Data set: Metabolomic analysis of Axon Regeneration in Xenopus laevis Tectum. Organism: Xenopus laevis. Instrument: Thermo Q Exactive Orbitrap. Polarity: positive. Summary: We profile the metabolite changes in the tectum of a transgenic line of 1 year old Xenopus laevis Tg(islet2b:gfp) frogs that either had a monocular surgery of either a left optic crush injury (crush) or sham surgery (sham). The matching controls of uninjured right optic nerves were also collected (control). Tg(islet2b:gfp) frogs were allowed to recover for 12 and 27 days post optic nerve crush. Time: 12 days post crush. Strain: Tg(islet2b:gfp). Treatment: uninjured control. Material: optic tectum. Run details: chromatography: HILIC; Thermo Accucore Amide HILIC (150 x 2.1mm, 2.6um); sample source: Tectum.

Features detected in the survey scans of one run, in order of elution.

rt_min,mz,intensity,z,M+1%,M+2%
2.91,393.2083,7.6e5,-,-,-
2.91,72.0813,7.6e5,-,-,-
2.91,124.0868,7.6e5,-,-,-
2.91,330.3144,7.6e5,-,-,-
2.91,193.1331,7.4e5,-,-,-
2.91,354.4082,7.3e5,-,-,-
2.91,916.5658,7.3e5,1,51,-
2.91,195.1487,7.3e5,-,-,-
2.91,277.1041,7.2e5,-,-,-
2.91,738.5047,7.0e5,1,41,-
2.91,228.2316,7.0e5,-,-,-
2.91,314.3406,7.0e5,-,-,-
2.91,210.1347,7.0e5,-,-,-
2.91,270.2784,6.9e5,-,-,-
2.91,119.1179,6.9e5,-,-,-
2.91,144.9818,6.8e5,-,-,-
2.91,700.5259,6.7e5,-,-,-
2.91,654.3961,6.6e5,-,-,-
2.91,423.2738,6.6e5,-,-,-
2.91,166.0720,6.6e5,-,-,-
2.91,460.2676,6.6e5,1,46,-
2.91,752.5136,6.6e5,-,-,-
2.91,111.0554,6.4e5,-,-,-
2.91,296.2937,6.4e5,-,-,-
2.91,200.2368,6.4e5,-,-,-
2.91,717.3651,6.4e5,-,-,-
2.91,330.1989,6.3e5,-,-,-
2.91,328.2319,6.2e5,-,-,-
2.91,698.4216,6.2e5,-,-,-
2.91,444.3304,6.2e5,-,-,-
2.91,437.2344,6.2e5,-,-,-
2.91,522.3178,6.2e5,-,-,-
2.91,805.4169,6.1e5,-,-,-
2.91,740.5210,6.1e5,1,43,-
2.91,148.0964,6.1e5,-,-,-
2.91,334.2862,6.0e5,-,-,-
2.91,230.2472,6.0e5,-,-,-
2.91,423.7755,5.9e5,-,-,-
2.91,641.3644,5.9e5,-,-,-
2.91,462.3483,5.8e5,-,-,-
2.91,597.3380,5.8e5,-,-,-
2.91,374.2612,5.8e5,-,-,-
2.91,153.1383,5.8e5,-,-,-
2.91,388.3198,5.6e5,-,-,-
2.91,155.1175,5.6e5,-,-,-
2.91,84.0578,5.5e5,-,-,-
2.91,673.3387,5.5e5,-,-,-
2.91,728.5568,5.4e5,-,-,-
2.91,481.2605,5.4e5,-,-,-
2.91,685.3906,5.3e5,-,-,-
2.91,810.5048,5.3e5,1,40,-
2.91,599.3882,5.3e5,-,-,-
2.91,188.1641,5.2e5,-,-,-
2.91,336.2363,5.2e5,-,-,-
2.91,452.2664,5.2e5,-,-,-
2.91,138.1218,5.1e5,-,-,-
2.91,351.2001,5.1e5,-,-,-
2.91,761.3912,5.1e5,-,-,-
2.91,155.0690,5.0e5,-,-,-
2.91,277.1131,5.0e5,-,-,-
2.91,762.5045,4.9e5,1,45,-
2.91,214.2524,4.9e5,-,-,-
2.91,158.1536,4.9e5,-,-,-
2.91,106.0864,4.9e5,-,-,-
2.91,71.0820,4.6e5,-,-,-
2.91,122.0811,4.6e5,-,-,-
2.91,478.2917,4.5e5,-,-,-
2.91,220.0897,4.5e5,-,-,-
2.91,252.1434,4.5e5,-,-,-
2.91,467.3000,4.3e5,-,-,-
2.91,296.2423,4.3e5,-,-,-
2.91,893.4693,4.2e5,-,-,-
2.91,525.2866,4.2e5,-,-,-
2.91,155.1441,4.1e5,-,-,-
2.91,239.1481,4.1e5,-,-,-
2.91,553.3121,4.1e5,-,-,-
2.91,183.1003,3.8e5,-,-,-
2.91,631.2995,3.8e5,-,-,-
2.91,368.2880,3.8e5,-,-,-
2.91,215.1249,3.8e5,-,-,-
2.91,96.0559,3.8e5,-,-,-
2.91,400.3044,3.7e5,-,-,-
2.91,200.0537,3.6e5,-,-,-
2.91,120.0556,3.6e5,-,-,-
2.91,91.0536,3.5e5,-,-,-
2.91,149.0819,3.5e5,-,-,-
2.91,833.4687,3.5e5,-,-,-
2.91,286.2730,3.4e5,-,-,-
2.91,393.2847,3.4e5,-,-,-
2.91,358.2266,3.4e5,-,-,-
2.91,600.3917,3.3e5,-,-,-
2.91,789.4423,3.3e5,-,-,-
2.91,421.3159,3.3e5,-,-,-
2.91,509.2864,3.2e5,-,-,-
2.91,302.2836,3.2e5,-,-,-
2.91,569.3125,3.2e5,-,-,-
2.91,328.3198,3.2e5,-,-,-
2.91,675.3253,3.1e5,-,-,-
2.91,587.2730,3.0e5,-,-,-
2.91,370.3669,3.0e5,-,-,-
